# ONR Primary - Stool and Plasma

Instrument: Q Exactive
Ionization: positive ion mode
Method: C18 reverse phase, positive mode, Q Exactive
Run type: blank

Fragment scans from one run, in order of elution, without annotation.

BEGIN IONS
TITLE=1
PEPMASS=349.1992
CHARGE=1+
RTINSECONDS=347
69.0352 6
79.0548 8
93.0705 10
95.0856 9
105.0338 8
107.0857 10
162.9418 7
191.1440 7
232.9353 8
273.3003 7
349.1978 100
END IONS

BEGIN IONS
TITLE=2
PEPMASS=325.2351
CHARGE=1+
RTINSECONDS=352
71.0861 9
81.0706 11
90.0263 6
93.0704 8
95.0858 17
201.0712 9
325.2345 100
END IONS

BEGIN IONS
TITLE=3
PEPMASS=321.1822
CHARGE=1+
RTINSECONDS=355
61.9567 3
67.0550 5
71.0862 6
81.0704 5
90.8848 3
93.0706 4
95.0499 4
95.0859 8
95.8607 3
99.0807 4
120.9102 4
151.1125 4
157.0535 4
193.0836 4
245.9743 4
321.1786 100
END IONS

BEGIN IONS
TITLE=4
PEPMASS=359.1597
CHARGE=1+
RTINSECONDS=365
122.9931 4
243.1353 47
285.1445 9
301.1764 5
317.2010 5
359.1589 100
END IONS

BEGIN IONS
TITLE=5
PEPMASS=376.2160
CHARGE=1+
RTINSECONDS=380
71.0864 3
93.0708 4
111.9346 4
160.9850 3
214.8864 4
272.9782 4
274.2581 4
317.1791 31
334.1507 8
335.1528 6
335.1877 100
335.2198 10
336.1916 11
353.1990 22
354.2067 5
358.2049 7
END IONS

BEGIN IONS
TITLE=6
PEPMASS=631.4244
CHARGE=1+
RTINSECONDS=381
71.0050 2
125.0794 2
156.1246 2
185.1216 1
317.1783 32
335.1888 100
336.1910 7
353.1999 30
354.2021 2
358.2049 4
511.7499 2
547.4246 2
END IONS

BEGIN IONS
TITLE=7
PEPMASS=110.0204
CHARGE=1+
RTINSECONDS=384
53.0394 1
55.0550 5
56.9656 1
65.0392 2
67.0549 53
67.9354 4
68.0582 3
68.9433 2
69.0706 4
72.9378 4
77.9993 3
79.0549 4
81.0340 1
81.0704 15
82.0736 1
86.0068 1
87.0046 100
88.0047 8
90.9483 3
91.0548 2
93.0704 2
96.0098 17
97.0098 6
100.0248 2
105.0036 3
END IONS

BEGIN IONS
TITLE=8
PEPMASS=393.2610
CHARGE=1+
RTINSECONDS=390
69.0112 3
71.0863 4
81.0708 5
141.0909 4
289.1075 5
335.1676 8
351.1861 8
353.1768 11
385.2355 5
393.2620 100
END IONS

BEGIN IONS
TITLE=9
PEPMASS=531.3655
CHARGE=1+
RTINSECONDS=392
88.8614 4
93.0746 5
116.1320 4
118.8744 4
135.1391 4
155.9509 4
415.2801 16
444.9687 4
473.3192 9
531.3664 100
END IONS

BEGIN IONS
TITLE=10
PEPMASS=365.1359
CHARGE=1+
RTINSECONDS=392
55.0550 5
67.0551 5
73.9219 5
81.0704 5
95.0861 7
109.1009 7
243.0997 6
365.1355 100
END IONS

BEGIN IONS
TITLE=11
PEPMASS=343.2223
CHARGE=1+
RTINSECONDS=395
50.0134 14
91.9025 16
133.1009 25
209.0788 100
END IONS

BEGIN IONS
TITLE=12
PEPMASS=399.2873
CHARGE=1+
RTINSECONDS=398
57.0707 8
67.0550 9
83.0861 9
97.1015 11
109.1016 11
123.8461 4
125.0965 12
143.9772 4
189.1115 9
199.0737 8
210.9617 4
245.1513 7
399.2873 100
END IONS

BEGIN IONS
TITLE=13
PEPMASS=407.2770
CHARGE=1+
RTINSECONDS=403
91.0898 7
95.0866 7
162.0424 6
173.1649 6
386.2727 7
407.2778 100
END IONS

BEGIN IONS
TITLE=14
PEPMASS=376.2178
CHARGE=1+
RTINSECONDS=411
55.0552 4
67.0551 4
71.0863 4
76.0164 3
83.0862 6
91.9029 4
99.0810 4
109.1012 5
221.1886 4
253.1113 4
262.0334 4
287.1129 4
317.1791 5
335.1888 45
336.1945 6
353.1998 100
354.2032 10
371.2106 26
376.2141 7
END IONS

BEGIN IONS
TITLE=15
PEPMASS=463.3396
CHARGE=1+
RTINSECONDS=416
56.9904 6
71.0865 9
83.0483 7
249.2790 8
393.1949 16
394.1989 21
404.8730 9
463.3457 100
END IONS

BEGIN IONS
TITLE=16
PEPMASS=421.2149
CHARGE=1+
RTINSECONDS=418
56.9399 3
57.0706 3
61.9358 3
69.0706 4
81.0706 6
93.9709 4
95.0862 4
109.1018 4
114.9579 3
123.1165 4
135.1168 4
221.8383 3
232.2040 4
237.2847 4
369.8380 3
375.1863 11
393.1950 100
394.1969 5
416.2093 18
END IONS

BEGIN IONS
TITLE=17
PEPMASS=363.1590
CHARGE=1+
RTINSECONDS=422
69.0703 7
71.0866 6
72.9161 5
74.9589 7
129.8321 8
183.0292 12
189.0179 100
207.0277 44
259.0963 67
277.1067 30
293.0809 41
308.1943 9
363.1588 59
END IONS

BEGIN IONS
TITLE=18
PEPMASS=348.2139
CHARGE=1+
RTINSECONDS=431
64.9443 4
105.0313 5
107.0852 6
176.0677 32
218.0787 42
232.0948 8
240.8704 4
348.2148 100
END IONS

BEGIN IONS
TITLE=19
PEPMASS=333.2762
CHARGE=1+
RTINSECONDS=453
154.1563 5
171.0980 6
197.2077 5
223.9952 6
333.2756 100
END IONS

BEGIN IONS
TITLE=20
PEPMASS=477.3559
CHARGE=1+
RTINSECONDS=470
129.8790 30
211.0934 100
255.2796 26
326.1315 27
END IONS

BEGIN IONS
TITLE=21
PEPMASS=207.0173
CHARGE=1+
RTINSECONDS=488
68.0246 1
84.9601 4
95.0860 2
102.9565 2
103.0558 1
113.9636 4
115.9642 100
116.9623 2
116.9719 6
116.9797 2
131.9745 2
133.9746 52
148.0866 2
156.9904 6
165.1134 5
165.9906 7
178.8272 2
184.0017 16
END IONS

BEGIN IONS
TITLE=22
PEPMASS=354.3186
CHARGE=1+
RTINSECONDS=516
57.0706 7
61.0112 17
71.0862 19
75.0268 16
77.0060 12
79.0216 50
81.0006 7
83.0855 5
85.1019 8
93.0370 50
95.0164 100
95.0854 5
97.1016 7
103.0764 5
107.0530 6
117.0734 46
121.0682 8
125.1316 5
131.0888 52
135.0837 10
149.0999 8
308.9002 10
313.2916 31
331.3026 30
332.3021 5
354.3186 9
END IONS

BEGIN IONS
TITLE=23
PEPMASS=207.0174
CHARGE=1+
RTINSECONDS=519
59.0404 1
83.0611 3
84.9462 2
101.9266 1
115.9643 100
116.9725 7
120.8431 1
124.0870 3
133.9747 55
142.9750 2
148.0871 3
149.0591 2
156.9908 8
165.1142 6
165.9910 6
166.0972 3
184.0018 14
END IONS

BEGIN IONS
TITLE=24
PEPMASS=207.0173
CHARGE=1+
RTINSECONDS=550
83.0609 3
98.9622 2
102.9566 1
115.9643 100
116.9726 5
124.0874 4
133.9746 46
138.9801 2
148.0866 4
156.9908 10
165.1131 9
165.9908 9
166.0972 3
184.0015 21
207.0178 2
END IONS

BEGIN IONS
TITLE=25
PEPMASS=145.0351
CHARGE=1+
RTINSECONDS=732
55.9352 1
62.9298 3
78.9975 1
84.9602 13
97.0080 9
99.0445 2
102.9707 3
103.9559 1
104.0087 2
120.0238 1
120.9809 2
121.9663 14
122.0194 100
123.0230 1
140.0298 2
145.0352 5
END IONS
